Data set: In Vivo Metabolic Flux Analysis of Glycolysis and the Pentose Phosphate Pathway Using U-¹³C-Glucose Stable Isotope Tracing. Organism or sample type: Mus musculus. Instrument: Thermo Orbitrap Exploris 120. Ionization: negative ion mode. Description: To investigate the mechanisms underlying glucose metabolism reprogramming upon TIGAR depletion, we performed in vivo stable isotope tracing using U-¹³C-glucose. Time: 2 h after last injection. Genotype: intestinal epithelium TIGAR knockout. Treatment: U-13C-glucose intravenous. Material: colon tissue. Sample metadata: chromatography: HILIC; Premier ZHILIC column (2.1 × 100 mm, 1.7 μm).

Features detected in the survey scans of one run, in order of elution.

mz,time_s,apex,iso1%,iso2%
159.939,2,4.3e5,-,-
168.989,2,1.2e6,-,-
199.851,3,6.8e5,-,-
161.914,3,5.1e5,-,-
99.926,3,3.5e5,-,-
168.989,3,1.2e6,-,-
168.989,4,1.2e6,-,-
160.936,4,5.8e5,-,-
99.926,4,3.4e5,-,-
118.927,5,4.5e5,-,-
73.029,5,4.5e5,-,-
234.820,6,1.1e6,-,-
161.914,6,5.1e5,-,-
160.935,6,5.8e5,-,-
99.926,7,3.6e5,-,-
118.927,7,4.9e5,-,-
73.029,8,4.5e5,-,-
99.926,10,3.5e5,-,-
114.934,10,7.6e5,-,-
194.906,11,1.2e6,-,-
168.989,12,1.1e6,-,-
160.936,12,4.8e5,-,-
154.947,13,2.8e5,-,-
160.935,13,5.9e5,-,-
141.017,13,3.2e5,-,-
201.025,13,3.4e5,-,-
73.029,14,4.5e5,-,-
217.003,14,2.7e5,-,-
73.029,15,4.2e5,-,-
160.936,15,5.5e5,-,-
112.052,16,6.4e5,-,-
89.024,16,3.0e5,-,-
168.989,17,1.1e6,-,-
99.926,18,3.4e5,-,-
157.123,18,2.5e5,-,-
160.936,18,5.9e5,-,-
73.029,18,4.2e5,6,-
194.906,20,1.5e6,-,-
160.936,20,8.2e5,-,-
915.599,20,7.7e5,63,16
703.552,20,4.2e5,53,-
773.588,20,3.3e5,53,-
655.422,20,9.7e5,36,10
661.439,20,9.0e5,51,13
675.520,20,3.7e5,46,-
299.776,20,2.9e5,-,-
787.191,20,2.8e5,-,-
407.296,20,1.5e6,28,-
659.166,20,6.9e5,21,-
595.153,20,6.3e5,-,-
199.851,20,6.0e5,-,-
165.041,20,6.0e5,-,-
409.311,20,5.4e5,31,-
585.329,20,5.4e5,38,-
723.178,20,3.9e5,-,-
293.175,20,3.4e5,-,-
407.247,20,2.6e5,-,-
350.270,20,2.4e5,-,-
443.247,20,2.0e6,21,-
236.971,20,9.5e5,-,-
118.927,20,5.5e5,-,-
531.141,20,4.0e5,-,-
534.263,20,3.7e5,-,-
280.048,20,2.8e5,-,-
285.222,20,2.5e5,-,-
415.306,21,1.9e6,31,-
434.266,21,1.5e6,21,-
413.291,21,1.4e6,25,-
848.534,21,1.1e6,62,23
968.446,21,1.1e6,57,-
941.427,21,1.0e6,83,-
114.934,21,9.8e5,-,-
461.291,21,9.7e5,43,-
91.022,21,7.5e5,-,-
349.023,21,7.0e5,-,-
565.230,21,5.4e5,39,-
723.594,21,5.2e5,72,-
463.306,21,4.8e5,-,-
201.026,21,4.1e5,-,-
893.428,21,4.1e5,-,-
389.291,21,3.9e5,-,-
99.926,21,3.7e5,-,-
441.322,21,3.1e5,-,-
149.010,21,2.9e5,-,-
513.322,21,2.6e5,-,-
475.342,21,2.5e5,-,-
463.289,21,2.0e6,38,-
117.929,21,1.9e6,-,-
917.428,21,1.7e6,64,-
301.166,21,1.6e6,-,-
233.155,21,1.2e6,22,-
943.443,21,1.1e6,56,-
277.166,21,8.2e5,-,-
321.028,21,6.1e5,-,-
198.031,21,6.0e5,-,-
477.195,21,4.8e5,-,-
413.197,21,4.3e5,-,-
89.024,21,4.3e5,-,-
894.431,21,3.9e5,-,-
515.338,21,3.7e5,-,-
